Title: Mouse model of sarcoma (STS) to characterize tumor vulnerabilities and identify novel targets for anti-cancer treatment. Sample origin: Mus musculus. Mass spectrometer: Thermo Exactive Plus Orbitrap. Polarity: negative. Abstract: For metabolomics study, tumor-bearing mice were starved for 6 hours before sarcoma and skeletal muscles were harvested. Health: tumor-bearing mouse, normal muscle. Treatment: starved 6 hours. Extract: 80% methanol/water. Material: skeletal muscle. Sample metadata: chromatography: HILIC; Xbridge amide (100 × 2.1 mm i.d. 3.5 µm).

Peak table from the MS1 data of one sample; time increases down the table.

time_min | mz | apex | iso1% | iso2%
7.50 | 277.033 | 3.4e4 | - | -
7.50 | 234.976 | 3.2e4 | - | -
7.50 | 116.934 | 3.0e4 | - | -
7.50 | 605.175 | 3.0e4 | - | -
7.50 | 153.017 | 2.6e4 | - | -
7.50 | 416.143 | 2.4e4 | - | -
7.50 | 278.082 | 2.2e4 | - | -
7.50 | 112.017 | 2.1e4 | - | -
7.50 | 267.146 | 1.8e4 | - | -
7.50 | 377.100 | 1.8e4 | - | -
7.50 | 327.182 | 1.4e4 | - | -
7.50 | 118.023 | 1.1e4 | - | -
7.50 | 227.004 | 1.0e4 | - | -
7.50 | 204.032 | 7.9e3 | - | -
7.52 | 129.019 | 2.6e5 | - | -
7.52 | 784.155 | 1.6e5 | - | -
7.52 | 114.020 | 1.1e5 | - | -
7.52 | 166.984 | 6.8e4 | - | -
7.52 | 156.030 | 6.6e4 | - | -
7.52 | 403.556 | 6.2e4 | 33 | -
7.52 | 112.041 | 3.8e4 | - | -
7.52 | 337.078 | 3.2e4 | - | -
7.52 | 123.902 | 2.6e4 | - | -
7.52 | 243.062 | 2.0e4 | - | -
7.52 | 246.017 | 1.8e4 | - | -
7.52 | 245.079 | 1.4e4 | - | -
7.52 | 213.186 | 1.3e4 | - | -
7.52 | 864.581 | 1.2e4 | - | -
7.52 | 145.098 | 1.1e4 | - | -
7.54 | 391.572 | 2.7e5 | 30 | -
7.54 | 159.015 | 2.3e5 | 11 | 14
7.54 | 167.997 | 2.2e5 | - | -
7.54 | 382.551 | 1.9e5 | - | -
7.54 | 324.051 | 1.9e5 | - | -
7.54 | 110.985 | 1.4e5 | - | -
7.54 | 331.556 | 9.4e4 | - | -
7.54 | 231.062 | 9.3e4 | - | -
7.54 | 382.022 | 7.7e4 | - | -
7.54 | 286.051 | 7.7e4 | - | -
7.54 | 260.071 | 4.9e4 | - | -
7.54 | 413.081 | 4.0e4 | - | -
7.54 | 120.012 | 3.7e4 | - | -
7.54 | 261.073 | 3.5e4 | - | -
7.54 | 226.083 | 2.9e4 | - | -
7.54 | 328.637 | 2.6e4 | - | -
7.54 | 157.087 | 2.0e4 | - | -
7.54 | 185.155 | 1.9e4 | - | -
7.54 | 181.986 | 1.9e4 | - | -
7.54 | 177.041 | 1.9e4 | - | -
7.54 | 339.010 | 1.8e4 | - | -
7.54 | 234.158 | 1.5e4 | - | -
7.54 | 189.980 | 1.2e4 | - | -
7.54 | 135.045 | 1.1e4 | - | -
7.56 | 308.099 | 3.2e5 | - | -
7.56 | 228.081 | 1.6e5 | 14 | -
7.56 | 386.034 | 1.2e5 | - | -
7.56 | 215.005 | 1.1e5 | - | -
7.56 | 230.983 | 9.3e4 | - | -
7.56 | 175.025 | 7.5e4 | - | -
7.56 | 455.097 | 6.1e4 | - | -
7.56 | 258.073 | 5.8e4 | - | -
7.56 | 127.014 | 4.2e4 | - | -
7.56 | 169.008 | 3.7e4 | - | -
7.56 | 528.053 | 2.9e4 | - | -
7.56 | 142.975 | 2.9e4 | - | -
7.56 | 254.991 | 2.3e4 | - | -
7.56 | 521.102 | 2.1e4 | - | -
7.56 | 202.083 | 2.0e4 | - | -
7.56 | 155.002 | 1.8e4 | - | -
7.56 | 240.063 | 1.6e4 | - | -
7.56 | 265.075 | 1.5e4 | - | -
7.56 | 163.025 | 1.4e4 | - | -
7.56 | 145.062 | 1.3e4 | - | -
7.58 | 353.029 | 7.6e4 | - | -
7.58 | 308.057 | 5.6e4 | - | -
7.58 | 651.127 | 5.6e4 | - | -
7.60 | 428.046 | 3.1e5 | - | -
7.60 | 253.050 | 2.3e5 | - | -
7.60 | 504.045 | 1.8e5 | - | -
7.60 | 574.060 | 1.8e5 | - | -
7.60 | 133.019 | 1.8e5 | - | -
7.60 | 563.125 | 1.6e5 | - | -
7.60 | 905.133 | 1.4e5 | - | -
7.60 | 213.017 | 1.3e5 | - | -
7.60 | 715.106 | 1.2e5 | - | -
7.60 | 152.002 | 1.1e5 | - | -
7.60 | 498.043 | 1.1e5 | - | -
7.60 | 278.529 | 9.2e4 | - | -
7.60 | 542.113 | 8.8e4 | - | -
7.60 | 212.981 | 7.0e4 | - | -
7.60 | 185.112 | 4.2e4 | - | -
7.60 | 158.046 | 1.7e4 | - | -
7.62 | 303.012 | 3.4e5 | - | -
7.62 | 365.049 | 2.4e5 | - | -
7.62 | 249.055 | 1.5e5 | - | -
7.62 | 546.064 | 1.3e5 | - | -
7.62 | 336.051 | 1.2e5 | - | -
7.62 | 253.093 | 9.1e4 | - | -
7.62 | 296.021 | 8.6e4 | - | -
7.62 | 252.997 | 8.6e4 | - | -
7.62 | 268.974 | 4.8e4 | - | -
7.62 | 242.991 | 4.5e4 | - | -
7.62 | 284.268 | 4.4e4 | - | -
7.64 | 244.014 | 2.8e5 | - | -
7.64 | 289.069 | 2.2e5 | - | -
7.64 | 564.091 | 1.7e5 | - | -
7.64 | 316.044 | 1.4e5 | - | -
7.64 | 352.045 | 1.2e5 | - | -
7.64 | 193.035 | 1.1e5 | - | -
7.64 | 245.114 | 9.1e4 | - | -
7.64 | 248.957 | 9.1e4 | - | -
7.64 | 205.083 | 8.4e4 | - | -
7.64 | 152.996 | 7.3e4 | - | -
7.64 | 141.067 | 6.7e4 | - | -
7.66 | 147.043 | 3.4e5 | - | -
7.66 | 327.130 | 2.9e5 | - | -
7.66 | 427.006 | 2.6e5 | - | -
7.66 | 254.078 | 2.0e5 | - | -
7.66 | 429.075 | 1.8e5 | - | -
7.66 | 502.038 | 1.6e5 | - | -
7.66 | 288.120 | 1.2e5 | - | -
7.66 | 160.007 | 1.1e5 | - | -
7.66 | 210.089 | 1.1e5 | - | -
7.66 | 115.076 | 7.2e4 | - | -
7.66 | 143.046 | 3.7e4 | - | -
7.68 | 566.125 | 2.9e5 | - | -
7.68 | 535.049 | 2.8e5 | - | -
7.68 | 157.123 | 2.4e5 | - | -
7.68 | 399.011 | 2.2e5 | - | -
7.68 | 282.558 | 2.0e5 | - | -
7.68 | 481.062 | 1.9e5 | - | -
7.68 | 446.064 | 1.8e5 | - | -
7.68 | 136.964 | 1.8e5 | - | -
7.68 | 369.001 | 1.3e5 | - | -
7.68 | 396.995 | 1.1e5 | - | -
7.68 | 280.023 | 1.1e5 | - | -
7.68 | 254.959 | 1.0e5 | - | -
7.68 | 228.099 | 4.0e4 | - | -
7.70 | 384.995 | 3.0e5 | - | -
7.70 | 564.977 | 2.5e5 | - | -
7.70 | 536.095 | 1.5e5 | - | -
7.70 | 446.036 | 9.4e4 | - | -
7.70 | 178.973 | 7.5e4 | - | -
7.70 | 150.980 | 4.5e4 | - | -
7.72 | 282.021 | 3.3e5 | - | -
7.72 | 111.256 | 2.1e5 | - | -
7.72 | 282.963 | 1.9e5 | - | -
7.72 | 273.002 | 1.6e5 | - | -
7.72 | 210.029 | 1.1e5 | - | -
7.72 | 232.902 | 9.8e4 | - | -
7.74 | 114.020 | 3.2e5 | - | -
7.74 | 839.234 | 3.0e5 | - | -
7.74 | 942.243 | 2.7e5 | - | -
7.74 | 314.906 | 2.5e5 | - | -
7.74 | 294.927 | 2.4e5 | - | -
7.74 | 871.324 | 2.4e5 | - | -
7.74 | 882.091 | 2.0e5 | - | -
7.74 | 751.021 | 1.9e5 | - | -
7.74 | 221.984 | 9.9e4 | - | -
7.74 | 265.995 | 8.8e4 | - | -
7.74 | 397.056 | 6.1e4 | - | -
7.76 | 134.034 | 2.3e5 | - | -
7.76 | 345.025 | 2.2e5 | - | -
7.76 | 462.067 | 1.8e5 | - | -
7.76 | 272.054 | 1.7e5 | - | -
7.76 | 284.978 | 1.4e5 | - | -
7.76 | 445.962 | 1.2e5 | - | -
7.76 | 275.089 | 1.2e5 | - | -
7.76 | 133.027 | 1.0e5 | - | -
7.76 | 372.994 | 9.9e4 | - | -
7.76 | 347.999 | 9.8e4 | - | -
7.76 | 412.870 | 8.9e4 | - | -
7.77 | 131.059 | 3.1e5 | - | -
7.77 | 275.017 | 2.9e5 | - | -
7.77 | 258.039 | 2.7e5 | - | -
7.77 | 296.979 | 2.3e5 | - | -
7.77 | 231.099 | 2.2e5 | - | -
7.77 | 229.047 | 2.0e5 | - | -
7.77 | 419.065 | 1.9e5 | - | -
7.77 | 217.012 | 1.7e5 | - | -
7.77 | 229.036 | 1.4e5 | - | -
7.77 | 453.114 | 1.3e5 | - | -
7.77 | 247.094 | 1.3e5 | - | -
7.77 | 247.047 | 1.2e5 | - | -
7.79 | 881.283 | 3.4e5 | - | -
7.79 | 487.121 | 3.2e5 | - | -
7.79 | 320.056 | 3.2e5 | - | -
7.79 | 520.214 | 2.8e5 | - | -
7.79 | 914.374 | 2.7e5 | - | -
7.79 | 979.260 | 2.6e5 | - | -
7.79 | 652.233 | 2.3e5 | - | -
7.79 | 638.032 | 2.2e5 | - | -
7.79 | 274.105 | 2.1e5 | - | -
7.79 | 289.033 | 2.1e5 | - | -
7.79 | 217.083 | 2.0e5 | - | -
7.79 | 946.168 | 1.8e5 | - | -
7.79 | 198.918 | 1.6e5 | - | -
7.79 | 786.143 | 1.6e5 | - | -
7.79 | 260.089 | 1.5e5 | - | -
7.79 | 290.967 | 1.5e5 | - | -
